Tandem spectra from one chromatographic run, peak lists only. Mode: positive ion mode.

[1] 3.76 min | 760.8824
• [760.8787, 100]
• [752.3688, 24]
• [695.3015, 32]
• [686.3299, 19]
• [673.6466, 20]
• [597.2830, 22]
• [464.7562, 19]
• [399.7272, 21]
• [350.1694, 28]
• [300.1764, 21]
• [243.1447, 19]
• [232.1534, 20]
• [212.1012, 21]
• [129.1004, 23]

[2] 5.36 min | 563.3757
• [563.3757, 100]
• [475.0074, 12]
• [416.0261, 13]
• [375.2084, 12]
• [297.1193, 14]
• [285.1704, 12]
• [250.1772, 12]
• [221.1886, 12]
• [157.1313, 12]
• [143.0492, 12]
• [140.9529, 14]
• [140.1469, 12]
• [125.0010, 12]
• [104.0699, 11]

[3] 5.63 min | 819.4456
• [819.4493, 100]
• [715.8837, 7]
• [645.5336, 7]
• [589.3810, 7]
• [454.0494, 8]
• [361.1268, 6]
• [361.0740, 11]
• [327.1879, 9]
• [276.1160, 7]
• [211.1470, 6]
• [201.1075, 7]
• [193.0541, 8]
• [186.1213, 6]
• [105.8478, 8]

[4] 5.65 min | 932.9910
• [859.4724, 55]
• [814.9512, 66]
• [788.4200, 63]
• [786.9471, 57]
• [786.4341, 55]
• [771.4438, 65]
• [703.8300, 69]
• [636.4199, 59]
• [580.2334, 71]
• [261.0922, 67]
• [233.1875, 66]
• [157.1314, 78]
• [140.0669, 54]
• [85.0260, 100]

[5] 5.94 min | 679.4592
• [679.4562, 100]
• [660.3304, 12]
• [651.3250, 12]
• [572.9353, 12]
• [430.8992, 14]
• [386.1807, 12]
• [377.1826, 14]
• [238.9569, 12]
• [233.1785, 12]
• [221.0941, 12]
• [215.1084, 14]
• [185.0816, 12]
• [132.1022, 12]
• [118.0896, 13]

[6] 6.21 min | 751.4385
• [725.0510, 8]
• [687.4412, 6]
• [439.1972, 9]
• [438.1975, 29]
• [438.1007, 6]
• [437.1925, 100]
• [338.2423, 7]
• [337.2324, 11]
• [336.1173, 8]
• [329.1508, 7]
• [293.2090, 6]
• [291.0753, 9]
• [258.9383, 7]
• [178.0932, 6]

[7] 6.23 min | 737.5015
• [737.5048, 100]
• [720.3795, 10]
• [662.9783, 10]
• [578.2523, 11]
• [543.0543, 10]
• [513.8163, 10]
• [439.2015, 15]
• [438.1957, 16]
• [437.9670, 10]
• [437.1969, 25]
• [294.9438, 10]
• [225.9859, 10]
• [176.0614, 10]
• [136.0031, 10]

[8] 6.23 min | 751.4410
• [748.4556, 14]
• [599.8655, 13]
• [438.1943, 80]
• [437.1920, 100]
• [349.0209, 13]
• [343.3031, 13]
• [337.2054, 20]
• [321.0432, 21]
• [291.1530, 14]
• [279.1566, 12]
• [273.1314, 15]
• [265.1160, 15]
• [213.9145, 16]
• [79.0529, 13]

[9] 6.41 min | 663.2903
• [339.2842, 16]
• [338.2765, 63]
• [337.2729, 100]
• [333.0755, 11]
• [306.3107, 11]
• [291.0021, 17]
• [234.9757, 18]
• [229.0462, 14]
• [211.0377, 17]
• [163.1509, 15]
• [155.0097, 19]
• [135.1169, 12]
• [121.0983, 15]
• [110.1008, 11]

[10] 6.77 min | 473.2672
• [449.1855, 6]
• [434.2342, 19]
• [433.2319, 100]
• [415.2247, 20]
• [379.0959, 5]
• [369.1492, 5]
• [338.3491, 6]
• [328.3252, 5]
• [313.2718, 22]
• [292.0493, 7]
• [197.0240, 5]
• [146.0005, 5]
• [120.9582, 6]
• [86.0943, 8]

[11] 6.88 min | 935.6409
• [933.0537, 11]
• [872.4462, 11]
• [640.0358, 13]
• [526.2742, 11]
• [518.3228, 15]
• [500.2530, 11]
• [498.3421, 11]
• [497.3451, 38]
• [496.3397, 100]
• [495.0264, 12]
• [348.1195, 16]
• [135.1169, 12]
• [104.1085, 11]
• [86.0925, 13]

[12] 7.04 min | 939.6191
• [518.3027, 8]
• [504.3243, 14]
• [503.3671, 8]
• [503.3243, 30]
• [502.3927, 9]
• [502.3247, 100]
• [481.3449, 13]
• [480.3453, 52]
• [443.2521, 15]
• [438.2947, 9]
• [438.1179, 10]
• [361.1617, 10]
• [104.1053, 16]
• [103.9384, 11]

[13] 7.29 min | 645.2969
• [645.2965, 27]
• [536.5701, 13]
• [467.2366, 17]
• [466.3261, 14]
• [466.2339, 25]
• [465.2339, 91]
• [383.2134, 12]
• [317.2066, 17]
• [293.1510, 12]
• [286.9868, 100]
• [255.8446, 14]
• [201.1470, 14]
• [142.9517, 13]
• [117.0141, 15]

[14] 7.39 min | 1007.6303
• [943.9647, 13]
• [527.3063, 24]
• [526.2787, 35]
• [524.3661, 18]
• [521.0098, 12]
• [502.3365, 13]
• [483.3244, 35]
• [482.4396, 14]
• [482.3224, 100]
• [464.3143, 30]
• [354.2616, 13]
• [342.3156, 28]
• [341.3041, 33]
• [184.0901, 13]

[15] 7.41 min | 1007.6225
• [540.1122, 11]
• [527.2850, 14]
• [526.2890, 49]
• [524.3767, 19]
• [483.3773, 12]
• [482.3713, 10]
• [482.3237, 100]
• [481.7494, 12]
• [465.3151, 13]
• [465.2549, 10]
• [342.3082, 10]
• [341.3054, 12]
• [262.2658, 11]
• [80.9464, 13]

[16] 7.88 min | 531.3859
• [531.3890, 100]
• [442.3377, 22]
• [433.2913, 14]
• [407.9362, 21]
• [383.8985, 17]
• [367.1962, 30]
• [349.2736, 14]
• [255.1487, 22]
• [247.0879, 15]
• [242.2869, 13]
• [236.8289, 19]
• [194.9978, 12]
• [187.1506, 13]
• [136.0773, 13]

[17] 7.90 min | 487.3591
• [487.3594, 100]
• [445.2812, 11]
• [428.8170, 9]
• [425.9978, 9]
• [419.2672, 8]
• [417.6976, 10]
• [368.2054, 12]
• [367.1909, 22]
• [298.2884, 10]
• [226.0424, 9]
• [159.0782, 9]
• [133.0312, 10]
• [121.0695, 10]
• [86.8762, 9]

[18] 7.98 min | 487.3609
• [487.3572, 100]
• [485.3354, 9]
• [399.2551, 8]
• [385.2362, 8]
• [379.1466, 9]
• [377.2760, 8]
• [371.1805, 6]
• [316.1897, 10]
• [278.2842, 12]
• [269.2169, 8]
• [230.1078, 10]
• [228.2344, 11]
• [132.1000, 9]
• [86.0963, 15]

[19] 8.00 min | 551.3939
• [549.4143, 14]
• [376.2535, 16]
• [375.2590, 11]
• [374.7575, 58]
• [374.2598, 100]
• [269.2587, 12]
• [243.1415, 24]
• [218.1333, 12]
• [206.1216, 34]
• [197.1522, 11]
• [197.1188, 24]
• [175.1078, 11]
• [157.1287, 11]
• [131.0054, 11]

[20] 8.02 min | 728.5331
• [378.2696, 14]
• [377.2669, 100]
• [374.7594, 7]
• [374.2572, 14]

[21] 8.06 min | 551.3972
• [375.2604, 16]
• [374.7538, 46]
• [374.2556, 100]
• [373.6543, 15]
• [337.2003, 19]
• [319.1956, 15]
• [301.1037, 15]
• [243.1427, 22]
• [225.1381, 16]
• [206.1262, 30]
• [197.1160, 24]
• [143.9803, 15]
• [131.0100, 16]
• [89.0614, 17]

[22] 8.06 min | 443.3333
• [443.3344, 100]
• [441.2055, 8]
• [438.2252, 10]
• [378.2679, 8]
• [324.1924, 10]
• [293.2769, 9]
• [265.1031, 8]
• [203.1791, 9]
• [179.0546, 12]
• [169.1024, 8]
• [159.0834, 9]
• [152.0548, 7]
• [109.0976, 9]
• [91.9052, 12]

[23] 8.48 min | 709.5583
• [381.2849, 10]
• [380.2865, 15]
• [379.2813, 92]
• [378.3348, 5]
• [378.2593, 8]
• [378.1561, 4]
• [376.9934, 4]
• [376.2729, 5]
• [354.2697, 19]
• [353.3126, 8]
• [353.2662, 100]
• [351.2510, 5]
• [290.9803, 5]
• [237.1535, 5]

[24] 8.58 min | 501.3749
• [501.3777, 100]
• [413.2169, 10]
• [406.2038, 9]
• [399.2229, 9]
• [383.1084, 10]
• [357.2316, 9]
• [320.1393, 12]
• [293.1408, 11]
• [246.9037, 10]
• [181.1114, 10]
• [157.0117, 9]
• [151.0808, 9]
• [136.1168, 12]
• [93.0714, 11]

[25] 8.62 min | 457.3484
• [457.3491, 100]
• [445.8148, 9]
• [403.8395, 12]
• [334.1682, 9]
• [315.1440, 9]
• [284.2950, 9]
• [275.2745, 9]
• [271.8486, 11]
• [247.2443, 8]
• [239.1105, 10]
• [168.0855, 11]
• [153.0910, 14]
• [98.9187, 12]
• [93.0503, 9]

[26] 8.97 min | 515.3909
• [515.3882, 100]
• [513.0372, 9]
• [387.2553, 8]
• [349.2661, 10]
• [346.9740, 9]
• [301.1761, 10]
• [238.2689, 10]
• [219.0621, 9]
• [159.1160, 10]
• [143.0135, 9]
• [140.0739, 8]
• [133.0841, 8]
• [112.9894, 10]
• [111.1146, 11]

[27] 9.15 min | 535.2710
• [535.2722, 100]
• [507.2783, 19]
• [506.2258, 15]
• [451.7402, 12]
• [436.3509, 12]
• [435.2495, 22]
• [386.2473, 12]
• [371.1728, 14]
• [370.2159, 14]
• [369.2069, 13]
• [337.2387, 11]
• [279.1935, 13]
• [145.8446, 13]
• [125.0589, 12]

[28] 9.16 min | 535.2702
• [535.2712, 100]
• [507.2864, 21]
• [506.2391, 14]
• [460.3320, 15]
• [355.2808, 12]
• [308.2481, 14]
• [284.8048, 12]
• [267.9397, 12]
• [205.1221, 12]
• [147.0449, 15]
• [146.0775, 12]
• [105.0722, 17]
• [86.0612, 13]
• [80.9501, 16]

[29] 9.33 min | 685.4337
• [685.4336, 100]
• [608.3911, 12]
• [547.0173, 11]
• [500.8053, 12]
• [367.2036, 13]
• [313.1945, 17]
• [302.9033, 14]
• [240.0087, 10]
• [210.0968, 11]
• [176.0640, 12]
• [173.0255, 13]
• [148.9770, 12]
• [125.0031, 17]
• [101.0922, 13]

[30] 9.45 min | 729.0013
• [728.9937, 22]
• [687.4344, 19]
• [686.5978, 12]
• [686.4398, 76]
• [685.4356, 100]
• [415.2972, 12]
• [342.7737, 15]
• [303.2294, 16]
• [244.1817, 15]
• [241.8081, 14]
• [229.1440, 24]
• [177.1132, 13]
• [175.1320, 20]
• [115.1040, 14]

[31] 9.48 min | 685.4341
• [685.4341, 100]
• [683.4410, 6]
• [659.5637, 5]
• [648.3043, 5]
• [624.0485, 5]
• [569.0967, 5]
• [547.0315, 5]
• [467.2193, 5]
• [241.2021, 5]
• [189.1109, 4]
• [184.0741, 7]
• [180.8786, 5]
• [166.9276, 5]
• [107.9875, 5]

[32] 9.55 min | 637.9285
• [635.1310, 40]
• [455.3123, 43]
• [422.7303, 47]
• [418.2464, 60]
• [411.2954, 51]
• [365.0052, 42]
• [287.1844, 48]
• [261.1692, 69]
• [203.1302, 77]
• [191.1089, 42]
• [175.1341, 40]
• [127.0696, 40]
• [88.0474, 40]
• [87.0424, 100]

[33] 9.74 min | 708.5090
• [705.4454, 17]
• [665.4536, 22]
• [664.4566, 47]
• [663.4479, 100]
• [609.4023, 16]
• [608.3937, 43]
• [607.3929, 89]
• [553.3381, 23]
• [552.3279, 37]
• [551.3283, 90]
• [523.6820, 14]
• [496.2722, 18]
• [495.2643, 41]
• [385.1929, 13]

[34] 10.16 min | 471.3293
• [471.3300, 63]
• [469.3910, 100]
• [429.3699, 9]
• [427.3169, 10]
• [426.2820, 12]
• [401.0246, 14]
• [388.4147, 8]
• [367.1701, 10]
• [355.1423, 12]
• [311.1307, 9]
• [298.2513, 9]
• [275.7664, 10]
• [213.0058, 10]
• [146.1208, 13]

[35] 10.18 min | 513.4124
• [513.4130, 100]
• [511.3829, 12]
• [471.7991, 11]
• [470.2202, 10]
• [469.3477, 12]
• [452.4001, 11]
• [391.7759, 15]
• [387.2720, 10]
• [381.8116, 12]
• [335.2198, 10]
• [283.2876, 10]
• [266.1664, 11]
• [160.1285, 14]
• [139.8625, 12]

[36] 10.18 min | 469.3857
• [469.3838, 100]
• [467.4268, 9]
• [426.2784, 9]
• [414.2246, 10]
• [411.1918, 12]
• [327.0773, 9]
• [312.0855, 9]
• [270.3141, 14]
• [261.1216, 9]
• [252.1481, 8]
• [249.0798, 8]
• [215.0242, 8]
• [135.0039, 12]
• [109.0978, 8]

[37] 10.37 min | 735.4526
• [735.4502, 100]
• [733.4858, 18]
• [516.9441, 14]
• [474.1544, 18]
• [267.0650, 16]
• [257.9539, 16]
• [231.0705, 19]
• [203.1243, 15]
• [184.0739, 15]
• [165.9199, 15]
• [131.0336, 18]
• [117.0924, 17]
• [81.0699, 18]
• [47.0563, 15]

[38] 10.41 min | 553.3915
• [553.3880, 100]
• [551.7025, 14]
• [551.6281, 22]
• [550.9112, 12]
• [550.6309, 16]
• [511.4026, 11]
• [473.0206, 11]
• [328.2134, 15]
• [319.2080, 11]
• [284.8181, 10]
• [282.2806, 12]
• [252.8771, 13]
• [183.0076, 11]
• [158.1546, 12]

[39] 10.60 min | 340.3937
• [340.3946, 100]
• [296.2943, 8]
• [279.2035, 15]
• [246.1174, 14]
• [243.1327, 12]
• [226.2493, 12]
• [225.0727, 8]
• [181.0393, 14]
• [143.0018, 17]
• [141.0025, 9]

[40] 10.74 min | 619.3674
• [619.3663, 100]
• [617.4484, 16]
• [617.3967, 28]
• [605.4780, 14]
• [594.4013, 13]
• [580.9854, 20]
• [560.5217, 19]
• [559.5188, 17]
• [511.2965, 16]
• [443.1285, 13]
• [328.9055, 14]
• [283.1231, 14]
• [282.0972, 13]
• [96.9230, 14]

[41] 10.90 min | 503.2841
• [503.2797, 100]
• [475.2368, 15]
• [457.2813, 16]
• [411.2528, 15]
• [400.2402, 13]
• [369.9707, 15]
• [346.2598, 12]
• [256.9204, 13]
• [223.1114, 14]
• [223.0728, 17]
• [200.0827, 18]
• [184.8878, 23]
• [165.0887, 14]
• [162.9756, 14]

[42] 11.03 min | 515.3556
• [515.3552, 100]
• [513.4420, 19]
• [513.4052, 24]
• [469.3234, 18]
• [381.8026, 19]
• [380.9796, 15]
• [346.0383, 17]
• [336.7992, 15]
• [283.2571, 16]
• [242.8414, 15]
• [216.9349, 15]
• [193.2284, 18]
• [162.9961, 18]
• [161.0982, 19]

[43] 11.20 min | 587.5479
• [587.5438, 100]
• [567.3856, 10]
• [565.8761, 7]
• [391.3025, 8]
• [389.1859, 7]
• [333.8044, 8]
• [263.1548, 7]
• [237.1531, 7]
• [232.9808, 7]
• [232.0018, 7]
• [226.9523, 7]
• [216.9194, 7]
• [160.9692, 6]
• [90.9775, 7]

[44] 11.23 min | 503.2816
• [503.2796, 100]
• [501.4907, 23]
• [501.3703, 13]
• [458.2842, 13]
• [399.2375, 19]
• [367.1046, 13]
• [334.9714, 12]
• [275.0104, 13]
• [267.0907, 16]
• [252.8707, 13]
• [250.9839, 15]
• [225.9619, 13]
• [184.8878, 17]
• [134.9988, 12]

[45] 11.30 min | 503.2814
• [503.2794, 100]
• [501.3369, 15]
• [481.0266, 14]
• [467.2710, 15]
• [458.2738, 14]
• [457.2822, 17]
• [321.0683, 14]
• [273.1414, 14]
• [270.1404, 15]
• [262.8972, 15]
• [254.8948, 16]
• [243.7590, 13]
• [233.1297, 17]
• [225.1112, 15]

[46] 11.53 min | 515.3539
• [515.3520, 100]
• [513.4258, 13]
• [469.3163, 11]
• [408.7884, 11]
• [283.2617, 11]
• [256.2775, 12]
• [219.9843, 12]
• [210.0482, 10]
• [209.1158, 10]
• [208.9261, 15]
• [170.9663, 11]
• [158.9683, 11]
• [147.9938, 10]
• [95.0863, 13]

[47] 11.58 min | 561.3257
• [561.3248, 80]
• [559.6590, 15]
• [559.5158, 100]
• [559.4483, 26]
• [559.3770, 44]
• [559.2798, 19]
• [558.4836, 30]
• [515.3122, 18]
• [332.9586, 14]
• [294.1725, 14]
• [287.1270, 15]
• [274.9674, 15]
• [180.9533, 16]
• [160.0349, 18]

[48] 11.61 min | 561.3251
• [561.3244, 71]
• [559.5165, 100]
• [559.3809, 85]
• [516.3271, 15]
• [515.3185, 17]
• [501.8066, 15]
• [436.9814, 14]
• [434.2266, 13]
• [394.8575, 14]
• [359.2252, 13]
• [250.0588, 14]
• [244.0567, 18]
• [233.0202, 12]
• [155.0103, 12]

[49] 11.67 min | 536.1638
• [346.9726, 23]
• [344.9745, 30]
• [326.9723, 21]
• [301.0596, 29]
• [300.0573, 38]
• [299.0579, 100]
• [283.0448, 32]
• [282.0428, 25]
• [281.0479, 34]
• [262.2559, 27]
• [239.0955, 20]
• [206.8961, 20]
• [149.0425, 23]
• [147.0660, 25]

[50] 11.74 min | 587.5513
• [587.5518, 100]
• [584.8809, 16]
• [567.3848, 13]
• [364.9962, 14]
• [311.2093, 13]
• [287.1644, 14]
• [284.8129, 15]
• [255.9796, 18]
• [245.8504, 14]
• [230.9811, 13]
• [216.9197, 14]
• [195.0018, 15]
• [158.9626, 13]
• [132.9955, 13]

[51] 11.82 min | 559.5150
• [559.5170, 100]
• [515.3180, 26]
• [376.9353, 12]
• [365.0396, 14]
• [344.9147, 12]
• [285.8085, 15]
• [226.9564, 22]
• [226.1174, 14]
• [203.0375, 14]
• [170.9635, 12]
• [158.9637, 21]
• [141.0449, 15]
• [96.9249, 17]
• [90.9819, 20]

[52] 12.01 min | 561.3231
• [561.3226, 83]
• [559.5154, 35]
• [559.3773, 100]
• [458.2819, 20]
• [373.0854, 20]
• [319.1083, 18]
• [310.8776, 22]
• [288.9489, 19]
• [190.9028, 24]
• [188.9304, 19]
• [172.9784, 20]
• [158.9645, 19]
• [139.0756, 19]
• [134.9988, 26]

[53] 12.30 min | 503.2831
• [503.2827, 100]
• [457.2799, 37]
• [437.2653, 11]
• [401.2385, 12]
• [400.2689, 12]
• [399.2491, 15]
• [252.8840, 15]
• [241.0421, 12]
• [238.9571, 12]
• [176.0606, 26]
• [168.0832, 12]
• [162.0546, 12]
• [160.0354, 17]
• [148.9313, 11]

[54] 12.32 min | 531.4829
• [531.4846, 100]
• [529.4538, 11]
• [529.3463, 17]
• [529.3047, 11]
• [443.2868, 10]
• [332.8752, 11]
• [283.2631, 11]
• [256.9035, 10]
• [226.9579, 13]
• [210.0505, 10]
• [208.8882, 17]
• [184.9812, 11]
• [158.9640, 23]
• [90.9766, 35]

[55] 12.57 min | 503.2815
• [503.2812, 100]
• [501.2911, 15]
• [500.5215, 12]
• [457.2773, 32]
• [399.2346, 11]
• [336.0059, 11]
• [256.9174, 11]
• [191.0268, 13]
• [184.8842, 12]
• [183.0643, 12]
• [158.9708, 12]
• [149.0403, 12]
• [90.9747, 12]
• [82.9403, 11]

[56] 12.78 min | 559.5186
• [559.5151, 100]
• [557.4420, 19]
• [557.3684, 19]
• [444.9932, 12]
• [423.0911, 12]
• [420.8819, 17]
• [353.3466, 13]
• [352.8987, 15]
• [328.7509, 14]
• [293.0187, 14]
• [233.0755, 13]
• [228.1250, 11]
• [226.9533, 33]
• [216.9225, 52]

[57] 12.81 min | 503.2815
• [503.2852, 100]
• [459.2453, 12]
• [457.2776, 19]
• [443.3174, 12]
• [399.3029, 14]
• [393.2801, 14]
• [343.1786, 13]
• [289.1828, 13]
• [184.8873, 15]
• [176.0671, 12]
• [162.0459, 15]
• [147.9963, 17]
• [135.0038, 14]
• [128.9502, 12]

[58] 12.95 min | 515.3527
• [515.3519, 100]
• [457.0109, 13]
• [456.1189, 14]
• [426.8029, 13]
• [306.8081, 13]
• [283.2621, 14]
• [277.0748, 11]
• [276.0467, 11]
• [256.2596, 13]
• [254.9837, 12]
• [242.8412, 17]
• [199.1334, 16]
• [184.8841, 11]
• [143.0207, 11]

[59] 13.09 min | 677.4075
• [677.4058, 100]
• [675.3702, 14]
• [663.3820, 13]
• [651.7955, 13]
• [602.6237, 14]
• [571.3175, 15]
• [538.4025, 40]
• [537.4676, 15]
• [537.3972, 39]
• [452.7028, 12]
• [355.2912, 12]
• [336.1837, 12]
• [210.9937, 13]
• [209.1267, 14]

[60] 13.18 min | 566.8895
• [429.0566, 9]
• [397.6557, 8]
• [310.3073, 7]
• [279.3030, 8]
• [256.9078, 8]
• [241.2085, 8]
• [228.9536, 16]
• [226.9525, 100]
• [226.8835, 7]
• [163.0087, 10]
• [162.9909, 7]
• [159.9685, 8]
• [158.9633, 35]
• [90.9748, 21]

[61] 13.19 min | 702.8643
• [699.4440, 6]
• [498.8195, 6]
• [434.8405, 7]
• [430.9858, 6]
• [430.9137, 10]
• [362.9275, 14]
• [296.9481, 6]
• [294.9384, 10]
• [227.9583, 9]
• [226.9905, 6]
• [226.9507, 100]
• [158.9643, 22]
• [133.0842, 8]
• [90.9762, 10]

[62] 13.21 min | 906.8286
• [702.8665, 31]
• [631.8613, 17]
• [566.8919, 21]
• [498.9647, 13]
• [498.9053, 19]
• [471.4973, 13]
• [438.8551, 14]
• [430.9993, 14]
• [430.9133, 54]
• [426.9193, 13]
• [362.9286, 56]
• [294.9368, 19]
• [226.9511, 100]
• [90.9760, 15]

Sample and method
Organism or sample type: Mus musculus
Mass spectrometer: maXis
Sample: method: extraction ethanol-water (9:1); C18 positive ESI; sex: female; health: healthy; genotype: germ free; extract: ethanol-water (9:1)
Project: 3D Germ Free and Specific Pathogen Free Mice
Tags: mouse
